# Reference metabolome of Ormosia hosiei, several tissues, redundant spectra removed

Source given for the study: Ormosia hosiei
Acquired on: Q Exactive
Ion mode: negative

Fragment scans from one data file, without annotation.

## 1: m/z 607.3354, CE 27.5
#MZ,rel_int
59.013,1000
503.324,921
521.334,259
71.013,218
101.023,180
504.328,145
113.024,140
85.028,134
391.235,106
229.181,95
61.987,88
137.024,84
209.118,76
83.013,75
161.045,75
373.224,73
563.345,71
57.033,70

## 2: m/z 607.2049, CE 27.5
#MZ,rel_int
137.024,1000
93.034,360
138.027,36
59.013,34
163.039,25
178.063,24
607.205,24
193.087,20
61.987,15
71.013,15
385.128,12
94.037,11
101.023,11

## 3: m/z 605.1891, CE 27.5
#MZ,rel_int
339.124,1000
135.044,863
203.071,349
109.029,301
605.189,231
121.029,219
315.125,218
543.188,216
217.087,177
340.128,111
147.044,93
83.013,88
91.054,85
190.063,73
229.087,62
161.024,58
193.087,55
59.013,53

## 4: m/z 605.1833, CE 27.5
#MZ,rel_int
605.183,1000
351.088,226
469.130,201
481.130,126
201.019,110
133.029,98
217.051,94
199.040,77
375.088,71
467.113,63
175.039,52
482.136,44
93.034,42
108.021,41
123.045,41
149.024,41
285.041,39
65.002,38

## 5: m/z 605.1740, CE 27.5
#MZ,rel_int
315.073,1000
152.011,729
108.021,536
339.073,400
383.062,364
153.019,352
177.019,307
109.029,280
401.073,223
267.073,174
605.171,143
146.082,139
71.013,129
113.023,88
59.013,87
85.028,80
316.076,73
335.064,43

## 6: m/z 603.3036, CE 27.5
#MZ,rel_int
88.987,1000
89.023,326
60.992,163
88.003,54
87.008,36
59.013,20
277.218,11
89.991,10

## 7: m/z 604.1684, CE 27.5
#MZ,rel_int
61.987,1000
59.013,19
544.181,17
309.208,12

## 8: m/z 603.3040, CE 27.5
#MZ,rel_int
89.023,1000
88.987,957
60.992,142
88.003,130
87.008,79
59.013,35
277.218,28
90.027,18

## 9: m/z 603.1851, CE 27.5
#MZ,rel_int
603.184,1000
152.011,380
233.093,282
108.021,278
82.029,230
138.055,219
287.104,207
315.073,151
153.019,144
109.029,108
218.069,103
245.093,100
61.987,71
59.013,68
244.098,66
217.062,60
71.013,59
204.066,55

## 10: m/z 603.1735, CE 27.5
#MZ,rel_int
355.119,1000
121.029,785
59.013,164
133.029,152
283.062,124
356.122,123
161.024,121
175.040,110
71.013,86
337.108,82
397.130,71
279.067,64
101.023,54
85.028,47
61.987,46
109.029,44
147.044,38
297.078,34

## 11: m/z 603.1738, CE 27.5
#MZ,rel_int
355.120,1000
121.029,940
59.013,227
71.013,186
61.987,145
133.029,145
283.062,132
161.024,117
279.067,110
356.123,110
101.023,109
337.109,108
175.040,91
85.028,87
113.024,72
109.029,66
397.130,66
73.028,56

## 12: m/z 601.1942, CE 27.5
#MZ,rel_int
541.173,1000
379.119,789
59.013,220
378.111,188
542.176,168
380.123,86
360.101,67
348.101,63
132.021,36
361.109,34
349.108,29
255.067,23
335.129,22
347.093,21
523.164,18
333.077,17
267.066,16
319.098,16

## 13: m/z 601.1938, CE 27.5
#MZ,rel_int
285.114,1000
303.125,441
241.124,126
133.065,104
286.117,98
153.019,83
315.073,76
109.029,54
217.123,48
65.002,39
171.102,39
304.129,36
107.049,34
211.134,28
109.065,22
243.103,22
173.060,18
197.133,18

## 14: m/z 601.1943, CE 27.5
#MZ,rel_int
601.193,1000
397.130,262
381.098,232
367.082,114
382.105,97
366.074,84
586.170,83
339.087,58
59.013,57
338.079,44
189.055,39
396.122,36
297.005,34
395.113,30
353.103,29
71.012,26
350.078,24
190.062,23

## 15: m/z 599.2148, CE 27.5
#MZ,rel_int
599.214,1000
296.069,215
295.062,183
365.104,146
294.054,91
267.067,64
490.113,62
202.027,60
366.110,60
459.131,55
297.076,45
529.172,40
239.071,37
436.153,36
560.155,36
132.021,32
251.072,31
280.038,27

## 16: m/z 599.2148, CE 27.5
#MZ,rel_int
599.214,1000
323.057,387
366.111,280
436.154,167
437.161,161
365.104,118
367.118,90
311.057,82
213.019,38
324.060,34
96.959,30
215.035,28
418.143,25
393.097,23
321.113,21
438.164,21
239.072,20
322.050,19

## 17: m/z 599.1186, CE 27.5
#MZ,rel_int
269.046,1000
270.050,76
151.003,27
59.013,25
135.045,23
152.011,23
96.959,19
71.013,18
89.023,16
136.048,15
61.987,13
539.345,13
108.021,12
107.013,11
125.024,11
133.029,11
101.024,10

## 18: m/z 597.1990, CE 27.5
#MZ,rel_int
435.145,1000
597.199,346
436.149,132
257.119,92
201.019,71
133.029,64
363.087,60
177.019,57
365.104,57
149.024,53
301.110,43
417.134,43
229.051,40
231.066,35
364.094,31
151.003,30
131.050,29
339.074,29

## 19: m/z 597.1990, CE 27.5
#MZ,rel_int
435.145,1000
436.149,134
365.103,89
364.096,76
255.067,44
363.088,44
597.199,43
256.074,21
337.109,16
396.086,16
148.016,15
347.093,14
319.098,13
149.024,12
241.051,11
349.073,11
417.134,11

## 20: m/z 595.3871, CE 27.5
#MZ,rel_int
293.213,1000
319.209,895
389.214,95
113.004,76
294.215,62
318.212,57
320.212,57
71.021,48
313.073,43
275.202,38
487.324,33
171.010,29
539.356,29
247.209,24
553.163,24

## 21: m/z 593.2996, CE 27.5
#MZ,rel_int
593.299,1000
129.103,298
180.066,244
293.152,202
59.013,201
155.082,181
119.049,136
249.161,111
309.198,99
58.029,89
163.040,85
257.130,84
118.065,73
213.140,70
61.987,69
134.060,67
116.050,53
71.013,49

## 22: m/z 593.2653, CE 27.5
#MZ,rel_int
593.264,1000
80.964,496
79.956,266
94.980,126
225.008,119
164.986,115
61.987,105
71.013,79
78.985,50
285.042,44
134.975,41
148.991,41
152.986,36
299.046,36
87.008,33
125.023,33
59.013,32
85.028,27

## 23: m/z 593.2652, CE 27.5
#MZ,rel_int
593.266,1000
80.964,632
94.980,146
225.007,142
164.986,129
285.041,110
79.956,91
135.045,85
71.013,76
121.028,73
284.034,66
152.986,58
78.985,56
61.987,51
148.991,49
85.029,40
125.024,39
134.975,38

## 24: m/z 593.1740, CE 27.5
#MZ,rel_int
125.024,1000
83.013,515
353.067,468
57.033,450
99.044,450
101.023,325
59.013,301
383.078,259
297.077,224
431.120,198
71.013,156
97.029,125
113.024,108
473.108,105
325.072,101
161.045,90
155.034,84
143.034,82

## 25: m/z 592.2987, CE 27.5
#MZ,rel_int
61.987,1000

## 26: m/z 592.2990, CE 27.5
#MZ,rel_int
61.987,1000
121.029,165
209.045,93
135.045,26
80.964,24
59.013,13
469.167,12
285.041,11
549.108,11

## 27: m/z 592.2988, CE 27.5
#MZ,rel_int
61.987,1000
121.029,51
165.019,30
285.040,21
284.033,18
59.013,15

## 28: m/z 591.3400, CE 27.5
#MZ,rel_int
59.013,1000
487.329,577
505.339,224
71.013,147
101.023,122
85.028,94
488.332,74
113.024,73
73.028,66
83.013,64
375.240,59
161.045,52
357.228,40
61.987,34
506.346,30
534.277,28
99.008,26
213.187,22

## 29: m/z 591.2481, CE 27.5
#MZ,rel_int
190.027,1000
205.051,907
59.013,722
357.090,507
61.987,493
283.061,385
175.003,380
223.061,365
356.087,360
71.013,303
164.048,275
149.024,249
355.082,244
413.116,198
343.074,187
268.038,181
101.024,178
341.065,176

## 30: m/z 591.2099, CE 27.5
#MZ,rel_int
343.156,1000
135.044,707
109.029,230
59.013,123
121.029,116
221.118,100
344.159,91
547.219,86
531.319,74
147.045,69
61.987,67
91.054,66
71.013,49
206.095,30
101.024,29
195.103,26
125.024,24
108.021,22
